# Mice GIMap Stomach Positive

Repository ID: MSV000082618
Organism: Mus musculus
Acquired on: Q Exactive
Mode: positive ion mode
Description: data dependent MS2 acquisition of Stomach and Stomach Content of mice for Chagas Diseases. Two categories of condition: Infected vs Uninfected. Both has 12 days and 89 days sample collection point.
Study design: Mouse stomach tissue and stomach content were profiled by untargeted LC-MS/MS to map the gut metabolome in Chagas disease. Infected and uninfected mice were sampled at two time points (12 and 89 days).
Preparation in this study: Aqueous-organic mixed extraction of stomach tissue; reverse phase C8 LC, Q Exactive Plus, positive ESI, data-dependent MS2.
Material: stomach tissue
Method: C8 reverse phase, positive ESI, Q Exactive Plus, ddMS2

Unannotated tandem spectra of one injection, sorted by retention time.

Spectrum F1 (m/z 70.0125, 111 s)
{"masses": [54.0058,56.9651,68.0496], "heights": [0.501,1.000,0.903]}

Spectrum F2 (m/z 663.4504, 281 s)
{"masses": [57.0701,147.1170,251.0461,327.0775,383.1399,439.2024,495.2655,551.3279,607.3905,663.4540], "heights": [0.505,0.084,0.167,1.000,0.647,0.657,0.503,0.669,0.428,0.090]}

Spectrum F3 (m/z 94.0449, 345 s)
{"masses": [62.0239,71.0291,80.0343,82.0136,83.0382,94.0452], "heights": [0.174,1.000,0.120,0.082,0.042,0.049]}

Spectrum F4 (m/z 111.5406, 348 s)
{"masses": [78.9989,79.9964,88.0040,89.0017,97.0094,98.0070,100.0135], "heights": [0.077,0.078,1.000,0.927,0.357,0.333,0.085]}

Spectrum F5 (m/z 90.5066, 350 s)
{"masses": [68.9752,70.9211,72.0807], "heights": [0.045,0.044,1.000]}

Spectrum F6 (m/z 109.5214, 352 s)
{"masses": [72.9369,77.9986,87.0039,96.0091], "heights": [0.062,0.219,1.000,0.090]}

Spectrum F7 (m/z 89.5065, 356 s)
{"masses": [72.0443,72.0807], "heights": [0.122,1.000]}

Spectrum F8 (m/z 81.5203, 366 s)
{"masses": [53.0389,54.0340,54.0422,79.0543], "heights": [1.000,0.163,0.088,0.387]}

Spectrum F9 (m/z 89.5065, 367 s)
{"masses": [71.0684,72.0444,72.0807], "heights": [0.043,0.111,1.000]}

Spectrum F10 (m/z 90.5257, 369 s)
{"masses": [70.0652,72.0807], "heights": [0.084,1.000]}

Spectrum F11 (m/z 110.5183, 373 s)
{"masses": [72.9370,77.9987,87.0039,88.0041,90.9476,96.0091,97.0094,99.0131], "heights": [0.081,0.184,1.000,0.197,0.044,0.070,0.078,0.040]}

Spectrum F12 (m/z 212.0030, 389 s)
{"masses": [80.9449,98.9553,114.0660,116.9659,139.9818,142.9815,152.9662,170.9758,188.9872,189.0132], "heights": [0.116,0.095,0.055,0.517,0.094,1.000,0.040,0.279,0.146,0.123]}

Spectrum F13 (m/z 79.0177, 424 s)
{"masses": [53.0389,56.9650,58.5048,63.9978,67.5099,76.5151,79.0214], "heights": [0.045,1.000,0.131,0.076,0.174,0.069,0.119]}

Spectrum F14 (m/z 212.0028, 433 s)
{"masses": [80.9449,98.9554,116.9660,142.9816,170.9764,188.9870,189.0131,193.9293], "heights": [0.105,0.078,0.507,1.000,0.296,0.159,0.050,0.053]}

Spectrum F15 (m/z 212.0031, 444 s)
{"masses": [80.9450,98.9554,116.9659,139.9820,142.9816,170.9763,188.9871,193.9296], "heights": [0.122,0.082,0.482,0.045,1.000,0.252,0.141,0.057]}

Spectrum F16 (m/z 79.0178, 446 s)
{"masses": [53.0388,56.9650,58.5048,63.9979,67.5099,76.5150,79.0215], "heights": [0.047,1.000,0.109,0.058,0.172,0.071,0.100]}
